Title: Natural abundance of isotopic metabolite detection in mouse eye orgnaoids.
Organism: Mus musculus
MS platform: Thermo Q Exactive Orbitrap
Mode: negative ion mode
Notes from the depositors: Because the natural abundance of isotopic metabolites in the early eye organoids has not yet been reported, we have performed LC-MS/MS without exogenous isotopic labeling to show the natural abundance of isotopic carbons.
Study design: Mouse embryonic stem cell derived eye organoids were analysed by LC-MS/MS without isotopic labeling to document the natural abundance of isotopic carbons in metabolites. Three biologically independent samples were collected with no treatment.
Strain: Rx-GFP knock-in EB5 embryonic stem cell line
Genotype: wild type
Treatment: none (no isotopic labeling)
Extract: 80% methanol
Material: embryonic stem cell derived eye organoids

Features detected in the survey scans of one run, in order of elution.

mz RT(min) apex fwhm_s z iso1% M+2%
74.0248 19.47 8.1e5 23 - - -
89.0019 19.47 5.5e5 10 - - -
130.0510 19.47 1.7e5 21 - - -
119.0349 19.49 9.3e5 64 - - -
89.0152 19.49 2.4e5 8 - - -
89.0335 19.49 2.3e5 8 - - -
89.0025 19.52 6.4e5 10 - - -
89.0482 19.52 4.6e5 10 - - -
60.9929 19.52 7.8e4 8 - - -
117.0686 19.52 7.5e4 36 - - -
135.9710 19.55 1.4e5 82 - - -
126.9049 19.55 5.5e4 33 - - -
89.0020 19.58 4.5e5 8 - - -
116.0676 19.58 1.5e5 54 - - -
174.9547 19.58 1.2e5 84 - - -
130.2434 19.58 7.4e4 18 - - -
119.0349 19.60 8.8e5 13 - - -
89.1132 19.60 3.8e5 10 - - -
89.0436 19.60 2.8e5 21 - - -
221.0527 19.60 1.0e5 86 - - -
131.0844 19.69 7.6e4 69 - - -
123.0483 19.69 5.3e4 43 - - -
136.8630 19.74 8.7e4 31 - - -
74.0248 19.77 7.2e5 10 - - -
89.0475 19.77 5.5e5 26 - - -
134.8651 19.77 1.9e5 30 - - -
132.8678 19.80 3.2e5 30 - - -
89.0366 19.85 1.1e5 23 - - -
129.0556 19.88 1.0e6 127 - - -
130.0509 19.88 1.9e5 16 - - -
105.0666 19.88 5.0e4 127 - - -
116.0629 19.91 1.4e5 25 - - -
89.0435 19.93 2.8e5 8 - - -
89.1140 19.93 1.8e5 10 - - -
94.9256 19.93 1.0e5 12 - - -
116.9284 19.93 9.1e4 54 - - -
89.0152 19.99 2.1e5 23 - - -
256.9610 19.99 8.7e4 86 - - -
141.0111 19.99 5.4e4 33 - - -
310.9021 19.99 5.4e4 35 - - -
89.0474 20.02 5.7e5 20 1 5 -
130.0510 20.02 1.7e5 8 - - -
295.0255 20.02 7.9e4 67 - - -
89.0482 20.07 3.3e5 7 1 8 -
61.0204 20.07 2.9e5 13 - - -
89.0340 20.10 1.9e5 12 - - -
286.9117 20.10 1.0e5 26 - - -
196.9942 20.13 8.4e5 119 - - -
61.9882 20.13 4.8e5 68 - - -
250.9814 20.13 4.0e5 56 - - -
208.9345 20.13 3.1e5 54 - - -
232.9245 20.13 3.0e5 54 - - -
232.9788 20.13 2.2e5 64 - - -
221.0306 20.13 2.0e5 125 - - -
173.9574 20.13 1.7e5 81 1 16 -
293.0283 20.13 1.6e5 67 - - -
252.9785 20.13 1.5e5 54 - - -
210.9315 20.13 1.4e5 28 - - -
154.9473 20.13 1.3e5 86 - - -
116.0674 20.13 1.3e5 15 - - -
194.9058 20.13 1.2e5 66 - - -
257.0154 20.13 8.7e4 26 - - -
131.0844 20.13 8.3e4 25 - - -
328.9591 20.13 6.3e4 31 - - -
288.9087 20.13 5.0e4 18 - - -
119.0349 20.15 8.8e5 25 - - -
197.9938 20.15 9.3e4 10 - - -
89.0345 20.18 1.7e5 15 - - -
89.0480 20.21 4.5e5 5 - - -
191.0197 20.24 1.5e5 7 - - -
92.0113 20.29 7.4e4 66 - - -
88.0385 20.29 6.4e4 13 - - -
88.9371 20.32 1.9e5 7 - - -
130.0509 20.32 1.6e5 15 - - -
130.2434 20.32 9.1e4 21 - - -
116.0676 20.35 1.3e5 35 - - -
116.0629 20.35 1.3e5 31 - - -
90.0309 20.35 8.0e4 10 - - -
117.0685 20.35 6.5e4 25 - - -
343.0373 20.35 5.4e4 10 - - -
74.0248 20.37 8.8e5 38 - - -
89.0150 20.37 2.0e5 25 - - -
89.1137 20.37 2.0e5 7 - - -
130.0510 20.43 2.0e5 10 - - -
105.0417 20.43 5.7e4 8 - - -
122.0247 20.51 1.4e5 238 - - -
117.0684 20.51 6.2e4 12 - - -
126.9049 20.51 5.6e4 20 - - -
89.0435 20.54 3.6e5 8 - - -
89.0020 20.59 5.7e5 17 - - -
88.9360 20.59 3.6e5 10 - - -
90.0193 20.59 3.1e5 165 - - -
89.0342 20.59 2.4e5 8 - - -
89.0482 20.65 3.3e5 13 - - -
116.0628 20.65 1.2e5 13 - - -
74.0248 20.73 8.9e5 10 - - -
122.0245 20.73 1.4e5 7 - - -
131.0843 20.73 7.2e4 25 - - -
92.1278 20.76 6.6e4 45 - - -
117.0686 20.84 5.3e4 20 - - -
74.0248 20.90 8.0e5 12 - - -
116.0627 20.92 9.8e4 8 - - -
187.0014 20.92 5.5e4 18 - - -
